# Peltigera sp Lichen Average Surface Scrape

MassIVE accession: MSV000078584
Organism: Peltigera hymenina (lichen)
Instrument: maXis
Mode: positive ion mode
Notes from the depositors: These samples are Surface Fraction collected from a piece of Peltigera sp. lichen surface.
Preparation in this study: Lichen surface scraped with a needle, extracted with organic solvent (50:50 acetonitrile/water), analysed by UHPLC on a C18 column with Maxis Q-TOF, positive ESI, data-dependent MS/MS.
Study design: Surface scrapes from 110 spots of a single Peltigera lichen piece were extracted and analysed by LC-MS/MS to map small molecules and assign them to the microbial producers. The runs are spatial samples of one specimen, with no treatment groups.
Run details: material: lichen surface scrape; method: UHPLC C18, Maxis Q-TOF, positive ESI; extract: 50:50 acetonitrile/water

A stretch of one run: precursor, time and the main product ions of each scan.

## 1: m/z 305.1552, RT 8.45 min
109.0970:102 150.0882:64 160.9151:75 172.8535:66 173.1101:71 185.0486:70 197.8887:90 202.9321:80 206.1315:73 209.0018:61 212.0774:63 216.8487:68 225.8739:78 227.8872:92 234.9917:90 236.1647:68 240.0806:87 259.0268:68 263.9121:63 276.0473:66 284.9404:63 287.0474:71 287.2531:118 289.8801:83 303.0975:75 303.1321:66 303.1826:78 305.1567:999

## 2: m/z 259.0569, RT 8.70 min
173.0602:425 175.0690:425 178.9163:404 182.9481:531 214.1110:606 220.9209:542 234.9977:372 251.9453:425 255.7728:489 255.9925:383 257.2423:521 259.0555:999

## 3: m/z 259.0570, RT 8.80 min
146.9661:179 152.0399:168 166.8588:194 168.8546:187 186.9917:128 193.9658:179 198.9592:187 203.9309:154 217.0358:146 221.0033:128 240.1972:212 241.1822:168 243.1676:161 246.8874:146 257.0918:128 257.2436:135 259.0579:999

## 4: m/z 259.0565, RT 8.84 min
116.0006:490 122.0540:318 127.1031:427 152.0400:354 156.1213:336 157.0877:445 159.1398:354 164.0735:318 165.1665:363 168.0385:327 172.9946:463 174.9056:381 183.0394:427 190.9508:500 204.2438:390 228.0423:645 228.9410:436 233.0428:318 235.2782:454 236.0329:409 236.9450:318 241.1791:372 257.1350:718 257.2485:381 259.0562:999

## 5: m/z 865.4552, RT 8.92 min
114.1008:90 138.0880:88 157.0829:76 182.0045:68 190.0913:85 215.1405:120 225.0432:74 275.9218:79 297.1841:72 395.2653:168 396.2668:164 398.1498:72 412.2952:77 456.2042:74 560.9081:118 588.3234:88 622.3943:74 653.7382:92 678.3928:77 688.7688:72 689.4201:136 690.4266:77 691.4249:74 714.3730:70 745.7658:98 789.6353:90 863.7228:70 865.4590:999

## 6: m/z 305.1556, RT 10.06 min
79.0769:52 146.1135:51 151.0064:64 172.8614:48 180.8892:70 182.8943:66 196.8597:52 204.0109:57 216.8721:59 231.9233:88 245.8914:88 247.9712:51 252.8814:51 253.8762:60 256.0085:55 263.9136:51 265.8784:70 270.9029:57 275.0429:70 276.0440:54 276.8978:56 280.8663:110 281.9146:64 286.8990:74 291.1680:59 303.1211:51 303.2638:54 305.1566:999

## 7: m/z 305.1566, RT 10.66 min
160.9704:54 185.8234:61 216.9861:66 219.8717:58 230.1985:76 244.2677:54 245.8972:52 247.8894:64 263.9067:51 272.8749:70 280.8559:60 281.9109:57 282.0914:54 286.9188:57 286.9896:55 305.1551:999

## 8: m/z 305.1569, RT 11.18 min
111.1226:66 172.8637:70 178.1634:81 181.1566:47 190.8737:60 195.1232:77 203.1274:47 234.1590:69 245.8935:65 250.7743:48 263.9116:57 283.8687:57 303.0414:52 303.1385:48 305.1572:999

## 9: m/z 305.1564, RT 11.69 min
122.0803:60 137.0116:40 158.9263:48 161.1192:49 189.0412:54 191.1542:39 193.1212:48 206.1595:37 207.0893:48 227.8970:51 236.2314:38 239.8333:57 240.8855:37 246.8561:47 248.0019:41 280.8638:50 283.8790:47 283.9159:44 289.1614:53 303.1522:39 305.1573:999

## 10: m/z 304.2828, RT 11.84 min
66.0052:42 80.9426:40 116.0672:51 122.0849:50 154.0864:42 161.7948:53 163.8544:45 179.0867:47 183.9913:42 200.8872:54 208.1048:45 208.8635:42 218.9226:51 218.9697:41 223.9009:46 235.8802:66 241.0219:49 245.0462:51 246.9879:46 250.8975:55 256.2617:275 257.2608:93 263.1881:41 263.9035:66 268.0896:46 286.2317:52 301.7232:57 304.2832:999

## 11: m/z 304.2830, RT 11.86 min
118.0807:53 135.8541:42 151.9543:44 162.8649:47 172.0954:40 173.8098:44 196.9015:45 198.9623:46 204.8503:49 214.8980:47 228.9773:49 244.7222:44 247.1287:42 250.9448:39 254.8132:41 256.2627:265 257.2689:60 268.2689:41 278.0912:50 278.8750:49 280.8795:47 286.2654:75 299.0773:45 299.8911:64 304.2833:999

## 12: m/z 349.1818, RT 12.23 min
158.1446:70 179.1078:76 189.9811:89 191.1763:64 197.0940:81 217.9252:60 257.9448:70 265.8163:64 279.3203:56 283.9630:78 291.0397:95 291.9198:75 301.1976:108 306.2304:71 310.9925:59 317.2892:56 317.8035:68 318.0270:60 320.8016:67 326.7860:65 329.3230:43 331.0344:59 331.2771:75 333.0073:79 346.2663:60 349.1806:999

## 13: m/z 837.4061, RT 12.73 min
262.2337:68 323.0879:51 336.2667:55 347.1047:79 348.1029:57 353.2782:79 371.2458:77 422.7479:70 495.0934:58 511.1415:80 513.3151:130 513.3672:74 514.3071:60 567.2757:74 604.1779:54 610.6430:52 614.6628:55 642.4951:93 654.6752:74 675.3522:87 684.3677:51 729.0928:64 755.7622:57 820.6501:54 826.3901:51 837.4120:999

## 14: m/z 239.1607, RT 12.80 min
47.0573:73 51.0374:80 133.0882:82 156.9435:97 168.9303:71 173.0946:64 177.1058:106 178.1056:79 178.9140:97 186.9380:71 195.9136:75 202.9267:106 211.8748:104 213.9208:75 214.9247:99 233.9315:77 239.1588:999

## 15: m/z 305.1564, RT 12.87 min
70.0714:54 132.9310:42 150.0957:56 155.9725:53 190.8688:52 198.8589:58 219.8694:42 225.9142:53 230.8942:52 244.1315:42 245.0796:56 259.1200:58 263.9092:48 265.8690:50 267.1069:48 285.1692:52 289.1828:46 293.0814:52 305.1565:999

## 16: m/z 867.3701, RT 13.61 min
280.1760:49 288.3197:57 289.1855:63 301.9824:73 331.1176:60 338.9832:45 340.2339:48 356.1468:66 382.2626:62 385.9800:47 400.7865:53 407.9224:60 432.2156:54 437.1969:49 438.1946:51 453.1658:999 453.3513:52 454.0847:49 454.1714:285 455.1667:128 456.1664:52 510.2458:56 534.9822:62 608.0427:47 621.1179:47 649.2058:54 680.1138:56 804.2374:47

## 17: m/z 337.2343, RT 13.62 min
93.9891:31 125.9791:30 128.9471:30 128.9654:33 137.9473:40 142.9809:27 151.0060:30 184.8721:44 189.0932:38 200.7656:27 200.9856:36 205.0579:27 205.9795:38 229.9356:27 230.2737:33 239.1599:186 247.1751:30 262.7842:30 299.1043:42 308.9214:39 317.1436:27 317.9274:28 318.8969:27 319.0569:33 326.1635:41 335.2169:30 335.3100:27 337.2341:999

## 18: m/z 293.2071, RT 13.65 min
80.0674:111 142.1254:94 143.8819:82 145.0134:86 150.0268:73 175.1107:107 179.8062:101 195.1758:97 221.1186:76 224.9500:97 225.1620:124 227.1644:73 233.1488:78 233.9822:86 237.1438:84 241.0152:76 255.3169:82 277.2208:97 290.7780:76 291.1175:86 293.2092:999

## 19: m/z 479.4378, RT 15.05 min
61.0644:72 116.8532:84 155.0092:68 183.0179:63 199.1616:66 240.1573:80 259.1321:80 276.9405:80 304.7173:63 321.3289:96 322.3348:65 325.9124:63 421.3597:240 422.3681:103 423.1726:70 423.3815:65 423.4142:80 433.1802:68 436.4339:63 449.5241:66 459.3759:65 459.4254:87 459.7684:65 461.4241:395 462.4368:147 473.0500:75 474.1805:89 479.4404:999

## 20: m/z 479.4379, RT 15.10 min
99.0609:71 140.0356:78 184.8937:69 186.0077:83 225.1454:89 265.9782:105 308.3513:71 313.2672:87 315.8157:69 317.2924:71 321.3242:123 322.3231:96 362.0865:96 366.7293:69 373.3451:80 381.2975:90 405.3811:87 421.3563:208 422.3575:192 423.3566:80 441.2112:71 460.3911:78 461.4245:328 462.4268:286 462.7807:72 463.4198:150 476.3188:90 479.4387:999

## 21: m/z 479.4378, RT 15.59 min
103.0604:64 115.0592:55 125.1071:69 142.9429:62 163.8236:67 185.0399:55 208.7912:80 226.1337:104 236.1488:72 241.1358:59 303.8907:62 321.2435:81 321.3257:311 322.3269:111 323.1154:58 391.3236:53 421.3652:88 422.3580:83 435.1371:53 438.4940:52 455.9478:55 461.4289:460 461.9213:58 462.4264:222 463.4312:59 471.3065:58 477.4326:102 479.4388:999

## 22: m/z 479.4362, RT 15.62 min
125.1079:125 160.1181:59 198.8275:62 204.0164:59 214.9650:54 217.0155:68 223.8263:59 273.2466:57 321.3251:327 322.3234:81 331.6505:54 343.2215:52 383.3062:63 388.8240:63 421.3672:240 422.3638:145 431.8599:57 441.2940:52 449.8703:57 457.1434:57 461.4259:473 462.4321:221 463.4323:53 476.2632:57 476.7454:53 477.3047:59 477.4083:60 479.4371:999

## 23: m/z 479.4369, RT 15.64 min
115.0148:62 125.1090:50 169.0810:57 225.1404:74 226.1404:78 227.1472:54 241.0656:47 245.0466:48 249.1733:47 305.1282:61 312.1316:53 316.1566:61 321.3232:87 378.9242:45 405.3706:48 406.3664:52 406.9631:47 421.3651:182 441.2845:47 443.8423:52 445.7186:50 461.4261:305 461.7732:53 462.4294:443 463.4394:47 477.2507:53 477.4221:52 479.4391:999

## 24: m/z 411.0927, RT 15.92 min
111.1141:42 129.9850:52 148.0604:38 158.9645:44 159.1252:43 170.2132:36 197.0806:35 217.0101:35 218.9053:41 221.1284:40 224.9061:40 243.0598:35 258.9886:40 299.2810:48 312.2161:33 352.3118:61 353.3212:38 370.1806:33 372.9967:37 373.2312:34 384.7385:40 386.0670:35 388.8760:36 391.3053:41 392.1838:34 393.2803:42 409.3805:38 411.0928:999

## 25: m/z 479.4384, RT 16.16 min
125.1055:137 137.9380:73 141.1094:65 155.0387:70 165.0870:82 177.1155:57 225.1383:124 226.1307:68 252.8871:71 257.8263:60 281.3094:95 284.0098:61 310.3222:57 321.3209:133 322.3360:112 356.0937:61 391.8001:74 416.1472:112 421.3598:174 422.3812:71 433.2957:58 441.2824:73 459.4084:115 461.4261:435 462.4326:290 475.1816:61 477.4261:94 479.4372:999

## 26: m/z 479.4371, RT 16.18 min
103.0222:82 153.0455:81 162.9359:109 167.0582:79 172.1841:72 181.0817:95 185.0348:72 222.1590:75 223.1093:81 225.1429:179 291.8757:95 300.2831:86 321.3316:104 322.3372:77 336.7918:90 341.3105:90 419.2473:77 421.3621:163 423.3721:97 461.2891:88 461.4285:790 462.4274:260 463.3732:77 463.4287:115 464.3120:81 464.4363:125 477.4261:81 479.4380:999

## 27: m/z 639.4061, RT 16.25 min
200.0955:68 215.0850:63 226.9551:65 273.1319:60 283.2564:72 399.8632:63 425.1368:60 427.2816:84 433.9517:67 435.0968:84 494.1679:75 504.6736:72 509.9633:60 513.2759:79 526.8247:80 554.3037:65 606.7535:63 623.5616:62 639.4063:999

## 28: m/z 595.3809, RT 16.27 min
121.1017:60 127.0359:71 129.9916:64 154.1358:70 172.0690:71 181.9613:60 182.9372:79 216.0842:55 217.1123:63 231.1448:94 238.9407:55 298.0834:77 302.1762:83 313.2720:95 320.8567:65 362.9248:61 390.1754:67 469.2486:57 485.7091:64 499.9803:80 513.1725:68 575.4979:118 576.3698:65 583.0787:60 591.5341:60 592.3766:57 593.2731:57 595.3758:999

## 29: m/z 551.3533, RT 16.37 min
107.9647:58 159.0996:73 171.0628:70 213.1013:62 215.0991:62 227.8730:71 242.0918:54 244.1276:60 427.2477:55 447.2017:54 465.2383:58 466.2512:55 475.7243:58 481.2403:71 494.0960:54 507.7488:59 509.9883:58 514.3583:65 515.4828:58 518.3110:63 528.4968:63 530.2919:59 530.4523:59 533.9418:67 548.8472:59 549.3196:60 549.3943:70 551.3503:999

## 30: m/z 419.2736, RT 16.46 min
171.0739:80 184.0782:83 217.8937:61 234.1600:75 242.2384:61 245.2120:63 265.1525:78 270.9592:87 281.8952:66 283.2770:63 284.2661:68 339.1932:82 349.1848:49 353.1719:68 355.2883:71 375.9357:63 377.2489:82 404.4739:61 417.2977:80 419.2781:999

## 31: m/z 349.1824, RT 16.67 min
58.0405:20 126.8970:24 136.0747:22 150.0880:21 166.1197:26 180.1037:20 194.1144:122 210.0028:21 210.1078:21 233.1101:22 236.9856:22 238.8487:20 241.2757:25 241.7613:20 251.1217:25 261.0746:22 269.8885:23 271.3324:26 274.9276:27 282.8111:21 300.2871:21 304.2873:22 319.2606:23 321.3051:21 329.3282:20 340.3153:23 343.8751:19 349.1835:999

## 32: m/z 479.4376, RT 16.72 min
105.9048:71 120.0026:64 125.1087:129 126.1113:71 225.1377:118 242.9665:60 266.9375:64 279.1113:67 299.2808:65 320.1502:60 321.3350:107 349.2995:60 366.8563:64 387.7814:67 389.3546:62 396.2577:64 413.4528:65 418.0344:61 420.2388:61 421.3612:185 422.3615:243 440.8783:61 454.0048:76 461.4285:863 462.4318:367 463.4261:95 476.3030:88 479.4396:999

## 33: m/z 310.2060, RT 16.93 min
111.0491:377 111.0805:265 135.0847:293 136.0742:300 150.0268:342 157.8092:405 183.7939:293 194.8787:314 221.0061:286 221.1541:538 222.7790:419 228.9406:349 249.1629:454 253.1307:251 269.2830:245 293.1926:300 308.0473:314 308.1731:265 310.2070:999

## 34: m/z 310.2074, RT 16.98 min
111.0387:150 122.0605:153 137.1048:135 152.9788:160 157.0975:146 158.9628:157 179.1556:150 196.1311:139 218.1661:128 221.9392:135 227.0294:135 241.0400:160 257.0344:186 259.0357:248 266.1601:179 269.0481:197 297.1353:160 301.8955:186 303.2527:131 307.1888:128 308.1523:306 310.2063:999

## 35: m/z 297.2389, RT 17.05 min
109.0966:53 118.0413:52 126.9121:55 133.0841:58 158.9637:59 161.1341:53 165.0563:126 177.1099:59 184.8916:61 209.0239:67 212.7871:65 232.9692:68 257.2477:37 281.2455:62 297.2372:999

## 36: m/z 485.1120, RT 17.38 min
141.0883:21 173.0784:17 188.9922:18 216.2011:22 278.0943:17 311.1857:17 346.1393:19 352.8080:19 357.3557:31 361.2733:17 370.0227:21 406.2317:17 414.9630:21 418.2454:19 429.2374:19 433.2631:17 442.1866:20 450.6896:17 463.6945:19 466.2739:23 476.4542:17 482.1492:17 482.2892:48 482.4408:22 482.7997:44 483.3141:20 483.4731:17 485.1129:999

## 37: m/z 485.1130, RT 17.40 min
99.0649:20 143.0571:19 185.1374:27 250.7583:23 252.0111:20 273.8585:22 291.1447:18 298.9873:18 301.0799:19 336.3312:20 338.3271:18 339.3493:19 355.2642:19 359.2027:22 379.9230:23 383.9449:20 400.2482:19 406.4037:18 415.3720:18 430.8258:18 451.5344:21 464.3713:22 469.1054:18 470.3391:19 482.3014:26 483.1674:19 483.2982:30 485.1124:999

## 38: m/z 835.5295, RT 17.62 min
158.9570:100 161.8127:92 173.0785:999 174.0802:98 226.9554:94 353.1832:77 362.9330:87 364.2802:79 377.2600:85 405.2184:75 427.8663:92 485.8941:79 492.1704:90 494.1240:77 498.8914:71 520.1855:75 568.8744:96 603.1511:73 654.6090:75 702.8649:128 727.7069:77 768.9620:75 777.5515:73 777.6982:71 778.6811:118 831.8146:65 833.7599:246

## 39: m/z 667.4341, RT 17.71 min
158.9651:69 185.0454:66 215.1458:76 226.9485:80 234.1437:76 255.1934:64 265.9660:71 283.2624:78 311.2873:94 340.8470:66 343.2728:67 467.8133:83 477.4014:64 495.2734:85 541.4320:63 569.4139:71 597.2249:66 599.4516:999 600.4520:518 601.4500:133 621.4286:155 621.5290:63 622.4586:84 646.4443:63 664.4390:63 664.4837:70 665.4346:143 667.4327:64

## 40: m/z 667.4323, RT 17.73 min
158.9668:76 187.8395:67 218.1400:92 223.1362:65 239.9695:78 270.1401:78 283.2620:68 285.2561:78 311.2891:85 339.6911:65 371.1687:71 390.0655:67 439.1944:67 440.3599:74 485.8628:65 495.2389:68 506.4409:76 507.4357:73 599.4498:999 600.4437:388 601.4612:147 608.3672:68 609.4034:76 621.4328:109 622.4536:121 634.4127:95 664.4494:175 664.8681:87

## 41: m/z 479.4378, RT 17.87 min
115.0532:76 177.1612:67 197.9729:67 226.1434:83 263.1563:71 297.2564:69 320.2038:67 321.3270:140 322.3241:86 323.3277:80 344.2259:71 398.2374:78 416.3029:76 421.3641:102 422.3552:105 423.3660:76 430.9389:67 431.2737:100 435.2840:83 441.3091:128 447.2115:88 459.4623:73 461.4236:375 462.4345:285 463.4323:76 476.3306:150 477.4464:71 479.4419:999

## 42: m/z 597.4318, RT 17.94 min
168.9556:32 177.1103:35 219.7477:29 226.9548:52 299.0425:29 304.8805:32 313.2322:28 313.2794:33 314.2828:35 341.3764:30 357.0711:29 357.7296:27 362.1209:27 367.1452:31 382.3635:29 387.1850:30 402.4814:29 409.8014:34 458.4419:34 503.4976:34 548.9652:32 551.7994:32 573.2770:30 593.3790:29 593.4663:32 593.8629:37 595.3727:60 597.4333:999

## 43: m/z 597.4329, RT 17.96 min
185.0784:15 217.1155:13 226.1792:11 226.9511:22 227.1441:13 269.2905:14 285.0043:14 297.0881:14 336.2411:12 339.2807:13 362.9377:12 394.7180:12 420.4429:12 428.3216:14 428.9042:13 435.3716:32 464.2784:13 472.0860:12 475.4087:12 483.3352:12 511.6593:13 526.3270:13 535.8304:19 562.3845:13 591.0169:14 593.5114:14 595.4476:12 597.4338:999

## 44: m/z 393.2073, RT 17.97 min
96.0885:50 128.0093:56 149.0221:131 150.0248:46 165.1559:50 178.0549:47 207.1071:46 226.9522:54 227.9577:57 243.9386:50 260.9395:57 268.7649:65 276.1003:51 285.9661:55 303.1392:50 311.2951:52 312.3108:44 345.0941:51 349.1470:55 367.8749:54 373.2348:61 375.1174:54 377.3766:198 390.3057:57 391.2657:47 393.2084:999

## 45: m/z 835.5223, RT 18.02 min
158.9267:89 158.9618:210 169.0749:104 173.0393:91 173.0790:999 174.0780:100 195.0987:97 227.2039:95 236.9943:91 243.9725:122 301.1359:104 347.9020:111 362.9211:157 420.3814:137 430.9109:97 441.3002:97 461.4406:117 549.8806:95 615.5655:129 702.8695:113 712.9789:124 725.7101:93 728.6835:117 770.8332:104 830.2271:140 831.7256:95 832.7557:95 833.7672:439

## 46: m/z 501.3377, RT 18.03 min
113.1317:61 134.0996:61 169.0134:58 173.0818:62 177.1218:61 184.8926:80 207.1163:66 226.9500:117 228.9514:63 262.0957:61 296.1840:58 320.7497:66 327.2915:66 356.2160:65 357.1407:59 362.9176:61 363.3055:72 388.8571:69 430.7747:72 442.2974:59 446.4468:59 457.2136:62 486.6677:65 498.3387:59 498.8215:70 499.3150:61 499.3752:101 501.3389:999

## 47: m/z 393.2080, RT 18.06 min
122.1401:43 123.1187:50 149.0226:41 153.0113:45 172.9951:48 197.1309:45 199.1846:40 252.9735:52 271.2101:45 274.8155:52 292.7169:49 293.7905:50 299.2810:41 308.1499:43 309.6996:52 311.1443:46 313.1663:49 323.7251:45 324.2589:65 334.0805:46 347.7800:49 356.1439:55 357.0008:41 362.1789:48 384.8556:59 390.2980:51 391.2628:49 393.2097:999

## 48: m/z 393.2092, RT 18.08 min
76.9203:65 96.9080:45 128.0386:48 169.0027:59 169.0958:47 191.1756:61 191.8931:62 200.1830:60 217.0541:59 227.0633:45 249.1671:54 253.1635:74 272.2119:48 276.1931:54 280.2499:45 285.1927:54 310.9303:50 311.1434:46 313.1487:62 317.2937:56 327.2254:51 349.1845:48 373.3490:46 375.2912:46 384.7307:64 391.1825:61 391.3120:50 393.2092:999

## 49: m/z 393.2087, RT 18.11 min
121.0273:45 142.0760:52 149.0270:79 197.1643:45 207.8897:62 211.1451:48 214.9857:47 226.9491:42 228.7487:59 242.9820:49 268.8399:51 307.2349:42 311.1230:52 315.2228:37 328.1697:39 335.1251:49 339.3869:48 391.2492:36 391.6790:45 393.2092:999

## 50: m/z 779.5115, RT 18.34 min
56.0576:74 177.1317:98 184.0737:288 217.1005:78 226.9486:146 227.9513:78 238.9053:85 265.9560:81 371.1593:87 441.1618:81 498.3112:79 498.9037:79 524.3145:83 563.8430:81 590.6821:81 632.1484:74 707.3086:79 709.6766:76 713.0687:85 727.6302:78 735.8946:79 742.6861:87 757.9673:108 775.5267:282 776.5279:166 776.6400:76 777.5531:98 779.5098:999

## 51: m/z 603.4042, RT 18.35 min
173.0799:234 174.0854:79 175.0873:101 184.8913:75 226.9508:113 231.1175:119 265.9625:77 295.0978:87 295.1662:77 332.8259:109 352.7967:85 397.2119:89 401.9469:141 429.7118:85 435.3204:81 467.1812:85 469.3130:85 488.7754:85 512.3732:79 535.3367:87 543.4769:85 570.8544:89 581.1481:81 583.3573:119 600.4975:89 600.5766:97 601.4374:117 603.4099:999
